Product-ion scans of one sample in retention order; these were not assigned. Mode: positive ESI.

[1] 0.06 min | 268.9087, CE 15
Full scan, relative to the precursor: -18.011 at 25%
m/z 101.035=14; 105.845=30; 110.059=42; 113.865=17; 123.955=29; 132.905=62; 134.891=14; 135.848=18; 138.917=19; 149.908=26; 150.908=14; 150.917=22; 164.923=18; 166.907=27; 171.856=13; 180.028=13; 184.938=18; 192.868=17; 194.870=18; 199.925=16; 200.927=23; 205.203=18; 210.879=100; 226.952=20; 228.890=23; 256.872=20; 259.721=17; 267.158=15.

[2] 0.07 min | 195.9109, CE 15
m/z 112.923=29; 118.916=37; 118.920=17; 120.952=78; 138.963=100; 156.882=22; 156.976=29.

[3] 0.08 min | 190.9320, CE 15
m/z 107.047=100; 108.052=33; 117.929=25; 132.903=49; 135.044=53; 185.927=52.

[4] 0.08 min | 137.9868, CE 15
m/z 119.184=100.

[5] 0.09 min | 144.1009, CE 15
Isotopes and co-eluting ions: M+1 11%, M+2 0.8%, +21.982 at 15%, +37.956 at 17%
m/z 144.099=100.

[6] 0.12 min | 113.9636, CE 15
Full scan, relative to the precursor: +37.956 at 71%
m/z 111.710=100.

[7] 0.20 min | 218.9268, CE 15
m/z 118.921=100; 121.916=53; 133.909=30; 133.914=43; 139.010=26; 144.909=33; 204.078=57; 204.145=45.

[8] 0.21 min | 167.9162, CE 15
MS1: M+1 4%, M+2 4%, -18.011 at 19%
m/z 104.956=100; 107.904=36; 116.931=52; 132.900=33; 137.821=43.

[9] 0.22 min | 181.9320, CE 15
m/z 122.949=90; 123.956=70; 138.962=67; 153.072=100.

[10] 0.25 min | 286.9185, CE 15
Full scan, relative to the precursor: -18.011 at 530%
m/z 128.873=5; 132.899=5; 134.849=4; 144.034=8; 154.939=9; 156.885=4; 171.854=5; 171.859=9; 186.001=4; 189.875=4; 192.870=30; 208.880=5; 209.872=100; 209.942=6; 210.870=13; 210.881=7; 211.868=8; 217.174=4; 222.189=4; 227.882=20; 227.890=10; 228.891=5; 244.154=4; 246.897=5; 249.041=5; 250.896=19; 273.921=4; 275.128=6.

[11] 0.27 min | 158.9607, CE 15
m/z 110.632=100; 112.968=44; 118.035=66; 120.569=50.

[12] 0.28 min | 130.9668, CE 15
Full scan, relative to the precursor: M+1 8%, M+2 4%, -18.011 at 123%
m/z 112.689=100.

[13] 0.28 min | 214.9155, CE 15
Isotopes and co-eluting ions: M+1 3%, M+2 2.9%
m/z 101.938=38; 112.952=38; 116.930=85; 118.919=55; 119.967=67; 121.028=100; 136.930=80; 138.961=48; 150.915=43; 151.921=45; 156.042=40; 180.983=38; 190.893=45; 212.779=70.

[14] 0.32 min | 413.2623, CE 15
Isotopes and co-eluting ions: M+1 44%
m/z 171.859=30; 213.934=36; 243.761=54; 248.821=28; 249.818=46; 249.832=26; 258.827=29; 260.765=29; 263.812=32; 264.800=38; 265.804=35; 266.831=26; 267.844=54; 286.318=100; 288.815=32; 301.136=51; 307.857=38; 309.296=29; 309.843=49; 311.838=29; 314.834=30; 323.798=30; 336.764=26; 339.825=54; 341.779=29; 354.762=28; 355.799=71; 379.873=28.

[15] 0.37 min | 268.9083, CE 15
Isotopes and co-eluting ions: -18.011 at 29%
m/z 109.981=19; 110.996=20; 113.890=42; 122.859=69; 127.930=66; 128.880=21; 132.896=25; 132.905=54; 138.897=19; 142.189=20; 144.992=24; 159.184=28; 164.921=32; 166.930=54; 178.209=33; 188.888=28; 192.871=100; 198.928=38; 208.878=27; 210.879=79; 210.950=23; 211.882=46; 216.938=34; 223.129=22; 226.860=31; 228.929=30; 244.282=26; 265.959=26.

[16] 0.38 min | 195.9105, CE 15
m/z 120.951=100; 136.928=54; 136.973=47; 138.026=29; 138.950=47; 138.964=60; 142.859=44; 144.968=42; 153.064=36; 156.960=23; 156.989=29; 158.887=19; 162.991=19; 166.973=42.

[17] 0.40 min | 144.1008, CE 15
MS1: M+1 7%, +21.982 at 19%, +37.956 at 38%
m/z 102.955=100.

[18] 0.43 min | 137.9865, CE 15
m/z 106.911=100; 122.279=60; 124.297=46; 126.384=51; 133.787=35.

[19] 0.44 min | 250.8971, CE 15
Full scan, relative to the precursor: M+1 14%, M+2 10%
m/z 118.915=10; 132.904=31; 133.912=100; 149.906=71; 150.029=10; 150.914=16; 150.919=11; 151.922=21; 153.141=10; 165.920=9; 167.893=12; 167.916=43; 168.915=15; 168.921=22; 169.917=10; 169.922=8; 172.933=12; 177.894=17; 178.904=13; 179.143=10; 181.191=11; 189.866=11; 190.931=35; 190.939=12; 191.087=8; 194.873=13; 202.930=10; 238.991=10.

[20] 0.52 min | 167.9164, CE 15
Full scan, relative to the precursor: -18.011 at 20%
m/z 101.020=78; 109.006=53; 116.930=53; 118.948=89; 121.076=72; 128.053=44; 129.016=81; 130.144=46; 147.038=53; 153.952=58; 153.969=47; 160.917=100.

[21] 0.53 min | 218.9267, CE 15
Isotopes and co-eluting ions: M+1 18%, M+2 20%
m/z 100.975=30; 108.963=51; 108.968=34; 109.963=57; 110.957=23; 113.923=22; 126.937=33; 126.975=43; 133.904=33; 136.930=70; 138.973=63; 155.969=35; 156.963=24; 157.983=59; 158.082=30; 158.945=33; 159.061=28; 160.938=23; 163.932=24; 164.965=22; 169.994=30; 172.976=26; 174.976=23; 182.961=100; 196.840=20; 199.942=27; 200.938=20; 203.940=22.

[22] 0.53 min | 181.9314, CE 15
m/z 100.975=47; 125.942=40; 136.034=40; 143.975=34; 148.969=75; 151.909=100.

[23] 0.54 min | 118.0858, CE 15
m/z 101.020=100.

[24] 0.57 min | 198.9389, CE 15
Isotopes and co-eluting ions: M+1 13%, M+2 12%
m/z 100.974=27; 101.911=22; 108.962=75; 109.962=23; 112.924=10; 116.018=16; 119.964=11; 124.107=16; 124.937=15; 129.039=11; 134.832=10; 135.985=20; 138.971=14; 138.975=21; 139.061=11; 140.916=100; 140.932=25; 140.969=12; 142.913=10; 142.947=42; 142.959=14; 145.930=11; 154.933=29; 155.965=13; 173.982=24; 176.937=10; 178.931=12; 182.963=23.

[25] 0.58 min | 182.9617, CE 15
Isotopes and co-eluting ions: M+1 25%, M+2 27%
m/z 100.975=100; 112.922=76; 121.000=47; 125.005=44; 126.972=52; 134.970=79; 137.969=39; 140.907=97; 140.917=58; 148.969=50; 158.927=50.

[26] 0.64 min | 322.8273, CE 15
m/z 108.069=19; 112.897=25; 141.983=21; 150.012=25; 158.937=22; 164.931=36; 180.901=71; 186.910=30; 196.876=47; 196.997=12; 198.968=29; 202.885=100; 203.126=22; 204.882=12; 205.929=19; 224.935=19; 235.181=31; 239.807=12; 247.736=86; 247.865=29; 260.860=12; 263.846=14; 266.863=15; 268.286=22; 278.999=12; 304.825=17; 304.838=77; 306.852=12.

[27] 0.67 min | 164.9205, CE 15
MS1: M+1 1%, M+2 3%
m/z 152.013=100.

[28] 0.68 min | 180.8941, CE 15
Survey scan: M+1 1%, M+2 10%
m/z 102.940=64; 106.113=100; 178.054=100.

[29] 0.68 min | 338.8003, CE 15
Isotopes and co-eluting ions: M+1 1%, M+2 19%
m/z 104.992=63; 132.069=22; 138.053=100; 154.046=22; 164.930=26; 180.986=74; 182.208=32; 184.110=69; 196.868=42; 196.877=29; 202.887=26; 203.052=51; 208.068=24; 220.855=22; 221.048=87; 227.064=32; 229.091=56; 243.031=29; 244.868=22; 267.042=29; 293.017=28; 320.804=44.

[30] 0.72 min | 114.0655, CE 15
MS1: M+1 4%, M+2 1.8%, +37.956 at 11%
m/z 114.065=100.

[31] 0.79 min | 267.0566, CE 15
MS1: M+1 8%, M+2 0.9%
m/z 100.075=9; 107.062=4; 110.070=13; 119.036=17; 120.079=4; 122.023=96; 122.072=4; 123.074=5; 134.057=4; 134.063=4; 136.062=100; 137.065=9; 139.050=40; 140.014=5; 140.068=4; 145.054=4; 152.068=8; 163.086=8; 166.098=9; 167.959=4; 179.077=4; 180.011=7; 189.068=6; 195.101=5; 195.116=5; 204.065=4; 204.089=5; 242.166=5.

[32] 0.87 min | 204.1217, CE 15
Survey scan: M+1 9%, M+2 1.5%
m/z 100.076=20; 102.942=49; 106.063=77; 107.907=21; 112.021=30; 125.110=51; 126.089=26; 132.078=38; 135.905=22; 147.062=25; 158.060=25; 158.126=25; 160.062=23; 164.025=19; 173.083=23; 178.046=41; 186.022=57; 187.083=30; 190.086=26; 204.120=100.

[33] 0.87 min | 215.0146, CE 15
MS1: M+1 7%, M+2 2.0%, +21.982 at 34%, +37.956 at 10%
m/z 112.077=16; 114.093=30; 115.133=30; 118.920=100; 119.004=44; 119.014=55; 122.075=16; 126.092=17; 127.004=19; 130.084=21; 132.989=20; 133.103=19; 135.069=43; 136.928=21; 139.001=22; 140.920=20; 144.079=27; 144.102=17; 158.097=20; 165.943=22; 171.147=19; 175.140=22; 175.150=29; 177.992=27; 178.911=17; 182.114=35; 184.088=26; 189.150=27.

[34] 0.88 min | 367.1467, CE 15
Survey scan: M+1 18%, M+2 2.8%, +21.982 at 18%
m/z 118.065=21; 129.068=54; 130.063=23; 132.081=39; 136.931=15; 142.063=16; 143.072=34; 144.080=57; 145.083=18; 154.065=43; 156.080=100; 157.083=22; 158.096=16; 160.075=36; 166.064=18; 167.071=21; 168.078=17; 170.059=100; 182.059=58; 183.062=17; 184.074=58; 200.068=18; 202.087=66; 208.075=18; 229.096=32; 230.079=68; 268.091=20; 296.091=21.

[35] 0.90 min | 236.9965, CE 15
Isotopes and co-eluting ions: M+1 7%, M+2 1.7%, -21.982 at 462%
m/z 104.848=64; 105.068=59; 107.041=62; 107.904=95; 108.068=85; 110.035=87; 117.854=100; 118.922=72; 122.022=79; 123.031=72; 132.984=59; 134.058=64; 134.088=77; 134.919=87; 138.000=77; 138.047=67; 155.984=59; 159.012=62; 159.940=79; 160.025=95; 168.968=100; 188.228=85; 195.072=92; 197.188=100; 201.826=69; 213.157=97; 226.229=79; 227.101=66.

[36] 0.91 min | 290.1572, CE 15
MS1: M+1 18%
m/z 101.060=49; 111.042=100; 111.128=30; 111.959=28; 114.038=33; 116.068=26; 117.069=26; 117.958=22; 122.060=23; 127.048=27; 128.068=29; 130.049=50; 130.057=37; 138.018=74; 144.098=57; 145.102=41; 149.066=25; 159.023=22; 168.081=28; 169.019=23; 188.066=27; 191.036=27; 205.000=23; 206.979=56; 209.921=27; 230.051=39; 230.111=48; 290.157=32.

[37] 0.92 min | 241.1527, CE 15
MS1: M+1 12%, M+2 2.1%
m/z 110.035=4; 110.061=2; 110.070=4; 110.973=1; 114.948=3; 118.039=3; 122.035=2; 126.021=2; 128.109=3; 131.950=2; 140.107=3; 144.952=3; 145.962=2; 149.105=2; 150.970=1; 151.088=2; 173.963=3; 176.072=2; 178.063=3; 179.071=3; 186.019=1; 196.090=1; 196.096=8; 197.098=2; 214.159=2; 224.102=4; 226.084=2; 241.152=100.

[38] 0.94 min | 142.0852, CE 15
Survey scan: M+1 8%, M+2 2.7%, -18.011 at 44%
m/z 112.275=100; 115.053=53; 116.056=61; 124.228=52; 127.272=97; 142.085=55.

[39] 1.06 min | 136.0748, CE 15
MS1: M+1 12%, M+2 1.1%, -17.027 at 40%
m/z 110.036=100; 119.034=52; 119.045=55; 123.062=55; 132.875=62; 136.074=59.

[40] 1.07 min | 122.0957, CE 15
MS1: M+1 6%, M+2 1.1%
m/z 106.061=7; 106.064=29; 107.072=100; 108.074=20; 122.095=70.

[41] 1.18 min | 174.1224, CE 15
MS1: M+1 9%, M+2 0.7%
m/z 101.012=10; 101.937=14; 103.053=12; 104.048=10; 104.126=15; 106.063=12; 106.137=15; 106.935=41; 112.104=10; 116.043=9; 118.921=26; 130.062=8; 130.066=30; 130.121=44; 132.077=13; 133.077=14; 136.934=12; 136.993=15; 152.843=13; 154.977=9; 161.152=24; 161.985=15; 169.152=12; 174.121=100.

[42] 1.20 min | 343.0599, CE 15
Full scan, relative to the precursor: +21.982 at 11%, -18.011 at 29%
m/z 108.057=27; 122.058=25; 124.039=28; 132.078=30; 136.989=28; 136.994=100; 141.068=23; 149.072=22; 150.086=26; 150.090=44; 151.055=22; 152.961=28; 154.023=29; 155.002=35; 157.920=44; 160.862=58; 167.032=34; 169.094=29; 169.904=23; 170.041=29; 180.956=29; 199.001=32; 213.999=26; 219.022=34; 223.011=49; 253.078=29; 265.023=39; 298.083=41.

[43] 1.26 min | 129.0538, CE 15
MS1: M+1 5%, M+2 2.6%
m/z 104.053=39; 114.030=100; 129.054=76.

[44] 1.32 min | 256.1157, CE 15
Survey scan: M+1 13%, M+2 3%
m/z 100.130=26; 108.042=28; 108.046=48; 118.064=25; 125.070=52; 128.035=27; 135.899=31; 136.931=40; 136.934=38; 136.991=24; 138.960=27; 143.055=31; 144.102=82; 153.063=37; 153.903=36; 157.893=26; 162.079=35; 168.920=42; 188.093=40; 193.061=37; 194.914=25; 194.956=27; 197.062=30; 198.923=28; 198.930=100; 206.982=24; 214.111=31; 252.980=28.

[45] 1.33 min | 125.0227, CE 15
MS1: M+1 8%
m/z 114.032=100.

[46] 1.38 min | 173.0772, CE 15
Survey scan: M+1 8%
m/z 103.051=57; 103.054=60; 115.052=69; 117.069=39; 125.070=100; 128.018=33; 130.064=41; 131.068=31; 131.123=28; 132.042=37; 135.044=53; 157.042=28; 159.070=35; 160.900=37; 161.090=37; 173.079=67.

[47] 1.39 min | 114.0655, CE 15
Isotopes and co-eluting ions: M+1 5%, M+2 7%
m/z 114.066=100.

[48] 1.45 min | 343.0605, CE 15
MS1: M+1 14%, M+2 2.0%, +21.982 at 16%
m/z 102.997=44; 121.065=26; 122.026=40; 128.987=39; 131.004=26; 135.027=26; 135.067=36; 136.965=31; 137.962=26; 144.989=53; 148.994=29; 151.008=42; 151.916=27; 158.091=42; 162.055=25; 164.984=62; 166.086=44; 168.104=100; 181.892=31; 183.060=26; 184.006=41; 189.043=73; 219.886=31; 220.093=42; 226.993=51; 227.060=61; 260.916=48; 284.984=25.

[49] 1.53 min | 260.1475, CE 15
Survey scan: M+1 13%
m/z 101.943=30; 104.047=25; 108.046=54; 114.055=24; 114.066=100; 121.075=29; 122.085=28; 127.009=32; 130.068=52; 132.028=34; 138.063=38; 138.962=55; 143.084=44; 146.023=27; 147.080=24; 162.017=22; 169.007=37; 171.854=24; 175.008=32; 177.027=24; 179.947=48; 180.915=43; 207.003=31; 219.002=25; 231.060=30; 232.080=23; 248.717=30; 260.148=34.

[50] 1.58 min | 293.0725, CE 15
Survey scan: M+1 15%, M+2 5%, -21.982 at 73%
m/z 125.906=35; 127.090=24; 132.969=20; 137.070=27; 148.087=31; 150.926=41; 155.115=22; 161.034=53; 162.028=25; 162.100=20; 164.029=37; 170.059=24; 174.102=21; 176.116=31; 177.021=35; 187.964=23; 191.115=22; 200.990=21; 202.121=25; 205.004=31; 205.019=100; 207.020=26; 231.017=31; 233.129=31; 235.015=23; 235.961=26; 249.002=23; 264.096=28.

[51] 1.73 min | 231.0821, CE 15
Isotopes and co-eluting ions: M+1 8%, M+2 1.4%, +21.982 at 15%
m/z 102.048=42; 108.043=28; 110.975=30; 120.995=28; 124.038=25; 129.067=29; 130.065=40; 130.073=31; 131.058=68; 132.068=51; 134.059=47; 139.084=35; 144.081=48; 150.055=37; 156.078=64; 157.077=37; 158.098=42; 160.075=27; 174.078=27; 174.090=36; 184.075=51; 186.087=31; 187.042=26; 188.105=29; 215.081=36; 216.064=27; 231.080=100; 231.086=71.

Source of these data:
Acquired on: Waters SYNAPT G2-S
